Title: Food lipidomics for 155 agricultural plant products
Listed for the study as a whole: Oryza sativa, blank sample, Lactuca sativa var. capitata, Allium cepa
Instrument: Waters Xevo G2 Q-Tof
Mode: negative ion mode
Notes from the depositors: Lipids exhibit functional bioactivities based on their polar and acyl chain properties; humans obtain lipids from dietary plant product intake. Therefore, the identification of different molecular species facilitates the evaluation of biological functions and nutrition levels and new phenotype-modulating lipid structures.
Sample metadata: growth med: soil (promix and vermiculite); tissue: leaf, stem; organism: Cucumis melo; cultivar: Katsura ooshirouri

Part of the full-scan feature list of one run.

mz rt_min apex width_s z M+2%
219.8456 2.85 8.3e2 6 - -
195.8100 2.89 8.4e2 8 - -
945.5845 2.89 1.0e3 3 - -
944.5899 2.89 1.8e3 4 1 -
840.5338 2.90 9.6e2 6 - -
856.5352 2.92 8.4e3 4 1 13
255.2337 2.92 1.2e3 3 - -
822.5264 2.92 8.8e2 3 1 -
840.5445 2.93 1.0e3 6 - -
669.4501 2.93 8.7e2 12 - -
843.4882 2.96 1.0e3 4 - -
965.5039 2.96 8.9e2 2 - -
842.4938 2.96 8.3e2 4 - -
774.4984 2.96 7.8e2 2 1 -
868.5082 2.96 2.1e3 4 1 18
835.5239 2.96 1.3e3 4 1 12
158.9755 2.96 1.2e3 21 - -
965.4900 2.96 9.3e2 2 1 -
841.4916 2.97 1.9e3 3 - -
787.4949 2.97 7.6e2 1 - -
851.5162 2.97 4.3e3 3 1 19
805.5116 2.97 2.4e3 4 1 21
180.8402 2.97 8.2e2 4 - -
787.5036 2.99 7.3e2 3 - -
618.4129 2.99 1.4e3 4 - -
176.8432 3.00 8.3e2 27 - -
617.4063 3.01 2.8e3 3 - -
197.8075 3.05 1.2e3 17 - -
195.8121 3.05 1.1e3 4 - -
669.4555 3.05 9.1e2 2 - -
219.8436 3.06 8.6e2 3 - -
870.5522 3.07 1.5e3 2 1 -
946.6023 3.07 1.8e3 4 1 -
842.5611 3.08 1.0e3 6 - -
858.5521 3.09 7.4e3 4 1 15
619.4224 3.15 1.6e4 4 1 12
609.3951 3.15 3.9e3 4 1 36
636.4117 3.15 8.0e2 5 - -
734.4785 3.16 4.7e3 4 1 15
838.5235 3.16 9.1e2 4 - -
922.6018 3.22 1.5e3 9 1 -
937.4159 3.22 9.0e2 2 1 -
837.4845 3.23 8.3e4 4 1 20
834.5543 3.24 1.7e4 6 1 15
787.4709 3.24 2.1e3 6 1 -
834.5510 3.25 1.5e4 5 1 16
853.4880 3.25 4.2e3 4 1 27
607.4243 3.25 4.0e3 4 1 -
800.5474 3.25 8.6e2 6 - -
818.5572 3.26 2.1e3 6 1 -
953.5492 3.27 4.6e3 4 - -
763.4557 3.27 1.4e3 4 - -
619.4233 3.29 8.6e3 4 1 -
609.3897 3.31 1.3e3 2 1 88
803.4675 3.31 1.0e3 5 1 -
669.4458 3.31 7.8e2 7 - -
813.4852 3.31 5.7e3 4 1 -
736.4943 3.32 6.8e3 3 1 -
765.4745 3.34 2.7e3 3 - -
283.2660 3.36 1.6e3 3 - -
638.4287 3.36 1.5e3 4 - -
1133.6063 3.36 9.0e2 5 - -
611.4096 3.37 5.0e3 4 1 -
1143.6361 3.37 4.3e3 4 1 -
1097.6337 3.37 1.1e3 5 1 -
824.5493 3.37 9.1e2 6 1 -
614.4092 3.37 7.6e2 3 - -
621.4386 3.38 2.8e4 5 1 10
848.5652 3.38 1.7e3 4 1 -
801.4839 3.39 3.8e3 5 1 -
969.5716 3.39 8.4e2 4 - -
839.5007 3.40 2.0e4 4 1 22
967.5661 3.40 3.5e3 4 - -
855.5056 3.42 4.4e3 3 1 -
197.8071 3.44 7.7e2 3 - -
955.5669 3.44 3.1e3 4 - -
197.8102 3.44 8.4e2 7 - -
813.4856 3.45 2.4e3 5 - -
635.4579 3.45 9.4e2 4 - -
817.5479 3.46 1.8e3 2 - -
635.4486 3.46 1.2e3 7 - -
956.5727 3.46 1.8e3 3 - -
827.5027 3.46 1.0e3 2 - -
972.5547 3.46 9.3e2 4 - -
814.4932 3.46 1.3e3 4 - -
945.5402 3.46 1.2e3 2 - -
789.4843 3.47 1.0e3 4 1 -
866.5163 3.47 2.3e3 2 - -
176.8439 3.47 1.0e3 29 - -
997.5510 3.47 8.5e2 2 1 -
805.4916 3.47 7.4e2 4 1 53
865.5178 3.48 4.6e3 3 1 23
738.5118 3.48 4.5e3 2 1 18
800.5502 3.48 2.1e3 5 1 -
705.4534 3.49 5.3e3 4 1 14
815.5009 3.51 2.2e5 5 1 20
792.5013 3.51 2.1e3 9 - -
981.5828 3.54 2.4e5 7 1 21
935.5781 3.54 1.4e4 7 1 25
995.6001 3.54 6.9e3 10 1 -
998.5775 3.54 4.7e3 7 1 -
1095.5626 3.54 1.7e3 7 - -
971.5544 3.54 1.3e3 8 - -
862.5829 3.54 9.3e2 8 - -
741.4750 3.58 3.1e4 8 1 -
831.5082 3.58 2.4e4 6 1 -
1485.9721 3.58 2.8e3 7 1 -
822.5322 3.61 3.9e4 7 1 -
791.4988 3.61 4.3e3 11 - -
857.5203 3.61 1.9e3 8 - -
734.4787 3.65 1.9e4 5 - -
744.4931 3.65 1.4e4 13 - -
805.5131 3.65 6.5e3 5 - -
958.5866 3.65 4.6e3 6 1 -
820.5143 3.67 1.4e3 9 - -
772.5143 3.67 1.0e3 5 - -
817.5163 3.70 2.3e4 9 1 -
708.4719 3.70 3.6e3 7 - -
798.5293 3.70 9.4e2 15 1 -
985.6046 3.73 2.8e3 5 - -
681.4499 3.73 1.5e3 7 - -
819.5287 3.80 8.6e5 8 1 16
759.5488 3.80 3.5e4 8 - -
773.5215 3.80 1.1e4 6 1 -
836.5212 3.80 1.1e4 6 1 -
933.5122 3.80 4.4e3 8 - -
277.2172 3.80 2.8e3 10 - -
793.5161 3.83 3.1e4 8 1 -
683.4678 3.83 1.5e4 8 1 -
824.5457 3.83 1.2e4 12 - -
736.4945 3.83 1.1e4 6 1 12
844.5373 3.83 6.4e3 8 1 11
859.5402 3.83 3.4e3 8 1 27
1512.0155 3.83 3.4e3 17 - -
1521.0160 3.83 1.9e3 10 - -
1599.0700 3.83 1.8e3 8 - -
1520.0326 3.83 1.7e3 10 - -
1569.0443 3.83 1.4e3 10 - -
1496.0347 3.86 1.2e3 9 - -
959.5968 3.89 9.8e4 6 1 19
719.4882 3.89 3.3e4 8 1 -
795.5269 3.89 1.5e4 8 1 -
709.4845 3.89 2.5e3 13 1 -
963.6077 3.89 1.0e3 6 - -
985.6123 3.92 1.1e4 5 1 -
1492.0209 3.92 2.6e3 9 - -
800.5470 3.96 7.6e4 9 1 14
745.5039 3.96 3.7e4 7 1 -
814.5559 3.96 1.2e3 12 - -
721.5038 3.98 4.2e4 6 1 10
1469.0291 3.98 3.0e3 8 - -
712.4938 4.02 6.7e4 8 1 11
822.5469 4.02 1.0e4 8 1 -
838.5337 4.02 1.9e3 10 - -
1489.0341 4.02 1.7e3 10 - -
811.5148 4.02 1.6e3 8 - -
1494.0568 4.02 1.1e3 6 1 -
383.3567 4.02 1.1e3 10 - -
1461.0309 4.02 8.4e2 16 - -
747.5203 4.05 2.3e4 8 1 -
826.5627 4.05 1.3e4 10 1 15
738.5103 4.05 1.1e4 12 1 24
685.4836 4.05 9.4e3 10 1 10
861.5492 4.05 2.4e3 8 1 -
961.6110 4.08 9.5e3 10 1 17
659.4656 4.08 2.2e3 8 - -
847.5620 4.12 4.7e3 5 1 -
688.4952 4.12 1.5e3 4 1 -
776.5464 4.13 1.7e3 6 - -
735.5182 4.13 9.9e2 7 - -
872.5717 4.14 1.1e3 5 - -
158.9750 4.14 9.8e2 7 - -
764.5313 4.14 8.9e2 2 - -
852.5761 4.14 7.9e2 8 - -
787.5195 4.16 4.6e3 5 1 47
836.5588 4.16 1.5e3 6 - -
797.5445 4.17 4.2e4 5 1 15
711.4984 4.17 2.1e3 8 - -
911.5218 4.17 1.5e3 6 - -
742.5428 4.17 1.4e3 11 - -
726.5067 4.17 8.1e2 5 - -
1557.1123 4.17 7.7e2 5 - -
802.5621 4.19 3.6e4 8 1 14
814.5437 4.19 4.0e3 9 1 28
1467.0485 4.19 3.4e3 9 1 39
743.5455 4.19 1.5e3 7 - -
816.5719 4.19 1.2e3 9 - -
1464.0366 4.19 9.4e2 7 - -
714.5103 4.22 5.2e4 7 1 13
747.5206 4.22 2.2e4 6 1 -
987.6284 4.22 7.3e3 7 1 21
1472.0751 4.22 2.0e3 7 - -
823.5610 4.25 1.5e4 7 1 -
840.5526 4.25 3.7e3 7 1 -
813.5318 4.28 2.6e3 6 - -
688.5036 4.28 7.9e2 5 - -
178.8421 4.30 2.3e3 11 - -
792.5375 4.30 1.1e3 6 - -
819.5539 4.30 8.8e2 10 - -
749.5369 4.32 2.2e4 6 1 -
